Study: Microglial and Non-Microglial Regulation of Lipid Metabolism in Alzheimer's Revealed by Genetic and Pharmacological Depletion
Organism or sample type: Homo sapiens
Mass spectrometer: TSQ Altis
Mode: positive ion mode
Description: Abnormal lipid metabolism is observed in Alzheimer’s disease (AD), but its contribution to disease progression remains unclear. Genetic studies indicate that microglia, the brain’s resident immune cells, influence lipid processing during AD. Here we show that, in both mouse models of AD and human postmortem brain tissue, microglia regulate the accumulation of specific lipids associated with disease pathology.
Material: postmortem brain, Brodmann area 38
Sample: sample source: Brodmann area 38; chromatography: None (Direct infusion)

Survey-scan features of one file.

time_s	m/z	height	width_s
49	880.5	2.6e5	283
49	920.3	2.4e5	278
49	963.4	2.3e5	8
50	982.9	4.1e5	10
50	909.7	3.3e5	52
50	704.9	2.8e5	6
50	859.6	2.8e5	253
50	664.0	2.6e5	13
50	891.7	2.6e5	277
50	653.9	2.5e5	7
51	997.4	2.7e5	283
51	720.5	2.6e5	261
51	874.9	2.5e5	26
52	748.2	6.4e5	27
52	878.0	4.1e5	255
52	877.4	4.0e5	253
52	604.9	3.6e5	258
52	666.9	3.3e5	262
52	957.7	3.0e5	270
52	703.8	3.0e5	8
52	866.4	2.5e5	278
52	838.3	2.5e5	18
52	578.7	2.3e5	14
53	704.4	3.8e5	267
53	896.0	3.5e5	255
53	670.1	3.5e5	249
53	822.5	3.1e5	10
53	975.4	3.0e5	10
53	857.4	2.6e5	286
53	974.8	2.6e5	275
53	647.0	2.5e5	7
53	863.4	2.3e5	277
54	676.4	3.3e5	258
54	714.0	3.2e5	253
54	662.1	2.8e5	260
54	698.8	2.8e5	253
54	744.8	2.7e5	292
54	638.8	2.7e5	15
54	599.5	2.6e5	5
54	825.2	2.5e5	251
55	707.6	5.7e5	8
55	846.2	4.6e5	22
55	715.8	3.6e5	6
55	990.8	2.9e5	263
55	633.2	2.8e5	254
55	969.4	2.8e5	263
55	728.8	2.8e5	253
55	897.3	2.7e5	13
55	989.4	2.7e5	254
55	933.5	2.7e5	259
55	891.3	2.7e5	248
55	743.2	2.5e5	8
55	858.4	2.4e5	272
55	886.8	2.3e5	277
56	624.5	4.6e5	7
56	823.4	3.4e5	261
56	898.2	3.4e5	249
56	749.8	3.3e5	266
56	702.7	2.9e5	251
56	936.5	2.8e5	250
56	890.4	2.6e5	273
56	626.0	2.6e5	257
56	910.3	2.6e5	12
56	965.7	2.5e5	47
56	892.6	2.4e5	254
57	658.4	4.4e5	5
57	703.6	3.5e5	264
57	700.2	3.4e5	268
57	728.4	3.4e5	268
57	650.1	3.2e5	11
57	647.7	3.1e5	257
57	996.5	3.0e5	272
57	593.1	3.0e5	13
57	876.7	2.9e5	278
57	851.6	2.6e5	270
57	941.9	2.5e5	285
57	550.9	2.5e5	20
57	688.2	2.3e5	25
58	855.2	4.2e5	8
58	970.8	3.7e5	262
58	643.2	3.1e5	259
58	719.5	2.8e5	255
58	591.2	2.7e5	39
58	839.7	2.5e5	308
58	866.9	2.4e5	267
58	924.6	2.4e5	261
58	964.6	2.3e5	274
59	747.5	3.9e5	292
59	807.4	3.7e5	250
59	843.0	3.1e5	246
59	733.1	3.0e5	245
59	686.8	2.7e5	250
59	955.5	2.6e5	272
59	896.7	2.6e5	254
59	974.0	2.5e5	272
59	917.2	2.5e5	245
60	937.5	5.1e5	245
60	996.8	2.7e5	247
60	638.4	2.7e5	264
60	951.1	2.5e5	255
60	927.4	2.3e5	256
60	938.2	2.3e5	247
301	943.5	4.2e5	244
301	617.6	2.9e5	247
301	691.8	2.7e5	257
301	626.8	2.4e5	285
302	664.5	5.9e5	248
302	663.6	4.6e5	252
302	612.4	3.7e5	257
302	689.6	3.0e5	268
302	688.7	2.4e5	255
303	601.5	5.4e5	2
303	884.8	4.2e5	253
303	726.9	2.9e5	252
303	671.8	2.5e5	250
303	618.6	2.4e5	14
304	779.8	5.1e5	3
304	609.4	3.6e5	255
304	654.4	3.6e5	6
304	986.0	3.1e5	6
304	616.4	2.6e5	263
304	744.3	2.5e5	261
304	658.7	2.4e5	15
305	730.2	3.1e5	252
305	647.3	2.6e5	248
305	648.6	2.5e5	264
305	964.0	2.5e5	15
305	664.9	3.6e5	246
305	628.5	2.7e5	253
305	943.0	2.5e5	278
305	687.6	2.5e5	247
305	628.9	2.5e5	17
305	916.7	2.4e5	268
306	943.9	3.7e5	271
306	632.0	3.3e5	6
307	638.4	3.2e5	18
307	618.1	2.3e5	290
308	709.0	4.4e5	9
308	636.1	4.1e5	15
308	636.8	3.9e5	5
308	657.0	2.8e5	282
308	721.7	2.6e5	11
308	890.8	2.3e5	10
309	919.7	3.1e5	253
309	676.7	2.4e5	6
309	663.0	2.6e5	31
310	730.6	5.2e5	274
310	605.3	5.0e5	322
310	732.6	3.6e5	290
310	731.1	3.3e5	266
310	936.7	2.8e5	31
310	938.5	2.7e5	6
310	698.9	2.4e5	9
310	640.9	2.4e5	10
310	905.8	2.3e5	37
311	807.5	3.5e5	3
311	611.2	3.1e5	287
312	633.7	3.2e5	7
313	674.6	4.4e5	263
313	716.8	2.6e5	15
313	715.1	2.5e5	16
313	771.2	5.8e5	7
313	647.4	4.4e5	18
313	646.6	2.7e5	13
313	642.7	2.6e5	12
314	621.5	4.5e5	5
314	621.0	4.3e5	39
315	713.8	3.8e5	10
315	645.0	3.1e5	6
315	671.9	2.7e5	9
315	666.0	2.6e5	22
315	952.1	2.5e5	14
316	645.7	3.7e5	264
316	743.8	2.9e5	14
316	903.7	2.6e5	35
316	877.9	2.4e5	9
317	636.4	4.9e5	25
317	718.8	3.3e5	12
317	915.5	2.8e5	6
317	649.9	2.6e5	18
317	955.4	2.6e5	9
317	710.9	5.0e5	3
317	638.6	3.2e5	30
317	890.4	2.5e5	7
317	996.7	2.4e5	10
318	620.2	3.2e5	14
318	703.7	3.2e5	6
318	672.8	3.2e5	6
318	733.2	2.6e5	6
318	829.8	2.5e5	20
319	807.4	3.8e5	10
319	659.4	2.7e5	10
319	805.8	2.7e5	10
319	897.6	2.7e5	293
319	875.7	2.3e5	19
319	706.1	2.3e5	31
320	661.5	3.0e5	14
320	923.7	2.9e5	34
320	942.4	2.3e5	22
320	664.3	2.3e5	5
321	747.5	3.7e5	21
321	619.5	3.3e5	13
321	607.1	2.7e5	8
321	878.9	2.6e5	29
321	844.4	2.5e5	10
321	901.1	2.4e5	12
321	892.8	2.4e5	25
321	645.4	4.1e5	6
321	915.8	2.9e5	18
321	676.4	2.9e5	9
321	625.0	2.7e5	11
322	640.5	2.9e5	275
323	884.5	4.3e5	12
323	763.3	4.2e5	6
323	730.2	2.7e5	15
323	721.6	2.7e5	23
324	647.9	4.2e5	7
324	649.3	3.7e5	11
324	648.8	3.6e5	9
324	977.7	3.0e5	22
324	827.6	2.9e5	23
324	934.8	2.4e5	11
324	657.9	2.3e5	6
325	825.6	2.9e5	19
325	699.9	2.4e5	16
325	857.8	2.5e5	296
325	846.2	2.4e5	14
325	615.0	2.4e5	16
326	636.0	3.7e5	6
326	955.8	3.0e5	8
326	672.4	2.7e5	16
326	733.8	2.6e5	6
326	744.4	2.4e5	13
327	941.3	3.4e5	8
327	840.5	3.2e5	6
327	913.3	3.0e5	4
327	916.4	2.5e5	11
328	700.6	3.9e5	18
328	615.5	3.7e5	305
328	691.1	3.4e5	23
328	967.2	2.8e5	21
328	618.0	2.7e5	21
328	612.9	2.7e5	35
329	826.8	4.3e5	12
329	956.5	3.6e5	5
329	630.0	3.4e5	10
329	867.7	3.2e5	43
329	825.6	3.1e5	75
329	667.1	2.9e5	8
329	957.9	2.9e5	20
329	892.4	2.6e5	23
329	952.6	2.5e5	8
329	878.6	3.2e5	45
329	748.0	3.2e5	21
329	934.7	2.5e5	47
330	704.6	3.4e5	15
330	675.1	3.3e5	10
330	913.7	2.5e5	4
330	746.2	2.5e5	10
330	619.5	2.5e5	6
330	909.2	2.4e5	13
331	659.5	4.0e5	6
331	639.1	3.6e5	26
331	804.1	3.5e5	8
331	656.7	3.1e5	10
331	641.1	2.8e5	34
331	654.0	2.6e5	10
332	921.7	4.5e5	5
332	609.4	4.1e5	47
332	750.0	3.8e5	23
332	613.9	3.0e5	8
332	953.5	2.9e5	39
332	728.4	2.6e5	14
333	829.5	4.7e5	8
333	662.0	2.9e5	14
333	647.0	2.3e5	4
333	707.1	3.2e5	4
333	705.2	3.1e5	26
333	622.9	2.6e5	11
333	968.9	2.5e5	20
333	896.9	2.3e5	22
334	885.5	4.3e5	5
334	645.2	4.1e5	40
334	616.2	2.6e5	22
334	852.0	2.5e5	14
334	859.6	2.5e5	59
334	687.7	2.4e5	23
335	631.2	4.7e5	14
335	723.8	4.4e5	5
335	666.5	4.2e5	289
335	746.7	3.9e5	25
335	642.1	3.4e5	4
335	773.8	3.3e5	4
335	686.7	3.2e5	22
335	636.0	2.8e5	4
335	662.8	2.6e5	15
335	824.2	2.5e5	8
335	807.2	2.4e5	6
336	763.4	4.0e5	4
336	656.1	2.9e5	18
336	616.7	2.8e5	13
336	916.7	2.3e5	15
337	670.4	4.6e5	11
337	779.4	3.4e5	7
337	678.0	2.5e5	30
337	626.9	2.3e5	7
337	830.5	5.4e5	7
337	913.0	2.9e5	33
337	666.0	2.5e5	9
337	672.8	2.4e5	19
338	731.5	3.8e5	25
338	841.7	2.9e5	49
338	745.7	2.8e5	45
338	838.3	2.4e5	11
338	880.4	2.4e5	5
339	601.3	6.7e5	13
339	602.6	3.7e5	4
339	676.1	3.0e5	28
339	831.0	2.8e5	9
339	690.2	2.8e5	15
340	636.5	6.6e5	10
340	862.8	4.6e5	6
340	864.6	3.0e5	25
340	667.1	2.8e5	22
340	705.7	2.5e5	6
340	993.7	2.4e5	44
341	715.4	3.0e5	20
341	601.6	2.5e5	9
341	917.4	2.4e5	29
341	852.9	2.9e5	17
341	890.4	2.3e5	11
343	648.8	5.0e5	5
343	691.2	3.3e5	8
343	626.6	2.3e5	8
344	733.6	3.2e5	25
345	909.5	5.1e5	6
345	747.4	5.0e5	6
345	733.1	4.0e5	26
345	631.0	3.9e5	4
345	635.5	3.2e5	3
345	860.5	2.7e5	9
345	922.0	2.5e5	5
345	699.5	3.1e5	10
345	689.4	3.1e5	20
346	647.5	4.7e5	38
346	772.2	3.8e5	6
346	622.5	3.3e5	19
346	621.4	3.3e5	10
346	654.4	2.7e5	11
346	883.6	2.6e5	51
346	725.9	2.6e5	12
346	613.1	2.5e5	28
346	920.8	2.4e5	26
347	631.4	5.3e5	7
347	640.5	3.4e5	39
347	654.7	3.3e5	39
347	634.5	3.1e5	10
347	897.8	3.1e5	35
347	877.7	2.8e5	41
347	826.7	2.6e5	18
347	890.8	2.5e5	22
347	688.0	2.4e5	13
347	916.9	2.4e5	11
347	872.3	2.4e5	14
348	661.2	3.6e5	7
348	704.7	3.2e5	8
348	869.4	3.0e5	5
348	603.5	2.8e5	23
348	657.8	2.8e5	20
349	715.6	3.5e5	18
349	927.8	3.3e5	50
349	806.4	3.3e5	6
349	688.5	3.1e5	23
349	727.5	3.0e5	51
349	663.2	2.7e5	4
349	660.4	4.6e5	6
349	662.5	3.8e5	20
349	807.3	3.1e5	10
349	743.7	3.0e5	11
349	846.2	2.9e5	19
349	701.4	2.8e5	20
349	917.9	2.6e5	59
349	959.8	2.5e5	23
349	891.6	2.4e5	44
349	617.8	2.3e5	5
350	686.2	2.9e5	13
350	892.8	2.4e5	20
350	943.0	2.4e5	7
351	724.2	4.6e5	18
351	656.8	4.3e5	8
351	730.4	3.9e5	21
351	728.6	3.2e5	27
351	762.1	3.1e5	6
351	622.1	2.6e5	6
351	951.7	2.4e5	19
351	614.2	2.4e5	15
351	940.8	2.3e5	22
352	713.6	4.4e5	35
352	674.7	4.1e5	26
352	664.5	3.7e5	6
